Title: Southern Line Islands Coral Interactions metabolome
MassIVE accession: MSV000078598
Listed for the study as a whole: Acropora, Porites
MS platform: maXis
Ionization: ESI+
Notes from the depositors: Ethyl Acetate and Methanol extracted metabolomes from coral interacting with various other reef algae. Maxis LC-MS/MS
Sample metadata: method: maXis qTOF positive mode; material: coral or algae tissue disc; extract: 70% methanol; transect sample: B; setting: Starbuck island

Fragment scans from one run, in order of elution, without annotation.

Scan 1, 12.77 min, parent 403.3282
M/Z	Relative
123.042	511
205.120	500
217.172	500
263.189	608
331.206	880
348.245	598
400.263	521
401.217	804
401.260	532
401.306	1000

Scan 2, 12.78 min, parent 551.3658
M/Z	Relative
111.850	491
113.130	473
298.979	473
310.342	527
321.167	473
492.559	600
513.780	591
549.260	482
549.362	1000
549.856	482

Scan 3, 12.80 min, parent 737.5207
M/Z	Relative
96.093	329
153.048	311
175.159	372
226.949	1000
226.979	421
395.177	329
402.255	329
430.910	415
522.601	549
669.255	372

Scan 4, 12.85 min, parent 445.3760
M/Z	Relative
158.963	477
159.805	430
175.028	486
237.158	533
241.076	458
359.251	701
375.340	523
376.228	439
443.195	542
443.320	1000

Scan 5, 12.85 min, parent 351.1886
M/Z	Relative
134.105	306
152.157	279
199.000	279
210.124	299
233.111	367
291.141	313
303.189	361
349.182	1000
349.244	306
349.380	401

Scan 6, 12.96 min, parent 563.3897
M/Z	Relative
158.962	381
226.951	1000
323.143	125
427.329	81
461.355	125
510.572	79
560.438	90
561.332	146
561.407	132
561.451	181

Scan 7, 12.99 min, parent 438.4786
M/Z	Relative
95.079	481
121.100	472
137.059	490
164.922	481
181.083	1000
186.188	962
231.064	500
255.135	500
255.291	472
371.167	641

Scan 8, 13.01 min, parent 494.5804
M/Z	Relative
109.104	388
111.115	418
158.966	724
193.092	396
226.950	1000
255.284	381
437.225	500
491.311	522
491.413	403
492.326	545

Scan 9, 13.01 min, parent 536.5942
M/Z	Relative
151.125	205
226.261	208
255.284	205
256.261	1000
284.295	324
469.360	286
495.272	232
533.349	351
534.336	537
534.381	224

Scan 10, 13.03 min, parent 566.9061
M/Z	Relative
61.966	47
158.964	323
226.951	1000
282.312	86
284.299	57
362.930	62
530.531	95
563.364	60
564.381	163
565.372	87

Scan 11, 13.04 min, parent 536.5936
M/Z	Relative
95.087	288
158.958	303
166.172	288
226.946	465
254.284	480
256.266	793
284.292	1000
285.302	379
294.133	399
408.784	369

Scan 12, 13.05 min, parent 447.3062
M/Z	Relative
174.942	406
291.117	336
329.200	392
387.310	350
415.250	371
427.280	566
445.016	434
445.266	650
445.295	965
445.357	1000

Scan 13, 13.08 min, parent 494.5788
M/Z	Relative
123.039	245
158.968	379
226.951	1000
289.106	199
362.927	245
427.316	227
455.141	233
489.808	248
491.322	186
492.281	289

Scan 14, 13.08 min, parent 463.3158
M/Z	Relative
123.077	783
156.075	805
197.081	543
216.179	533
223.051	576
304.230	587
426.244	685
461.223	859
461.271	1000
461.358	967

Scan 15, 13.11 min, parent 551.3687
M/Z	Relative
181.080	784
226.253	833
226.954	617
254.285	1000
268.296	598
434.897	490
451.232	480
489.303	686
508.543	539
549.352	971

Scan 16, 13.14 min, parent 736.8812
M/Z	Relative
226.949	1000
253.069	265
294.937	251
309.161	237
362.928	525
430.911	388
465.086	283
566.886	329
634.878	347
702.855	438

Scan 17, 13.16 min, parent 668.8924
M/Z	Relative
158.963	270
226.952	1000
228.954	167
270.980	106
293.116	96
362.924	518
430.911	376
498.906	234
567.893	108
667.385	195

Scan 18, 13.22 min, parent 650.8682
M/Z	Relative
158.965	477
161.118	468
174.938	596
222.998	449
226.950	1000
242.922	872
285.063	495
338.238	459
465.206	468
649.307	459

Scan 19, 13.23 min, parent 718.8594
M/Z	Relative
220.937	250
226.952	1000
242.918	384
243.952	236
304.900	241
308.899	394
310.918	282
378.887	301
581.212	227
649.196	227

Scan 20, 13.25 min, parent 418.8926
M/Z	Relative
181.088	296
220.936	651
272.161	285
282.905	837
300.916	1000
350.895	663
351.369	320
363.212	419
415.351	326
417.233	337

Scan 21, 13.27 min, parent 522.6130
M/Z	Relative
111.128	822
194.092	790
237.081	758
255.097	887
270.316	1000
300.920	742
350.903	758
384.900	806
432.326	887
520.322	919

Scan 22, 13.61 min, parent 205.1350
M/Z	Relative
113.942	500
113.961	411
133.952	366
136.952	402
138.960	527
142.934	706
147.097	393
174.985	1000
176.011	447
184.227	339

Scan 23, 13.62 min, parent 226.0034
M/Z	Relative
116.949	331
138.964	1000
143.948	367
145.005	309
148.956	324
156.976	439
164.907	338
174.992	338
184.967	647
220.887	302

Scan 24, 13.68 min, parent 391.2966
M/Z	Relative
149.022	1000
230.841	256
256.912	244
263.959	284
268.906	233
269.919	233
308.861	330
311.111	278
313.996	301
344.327	233
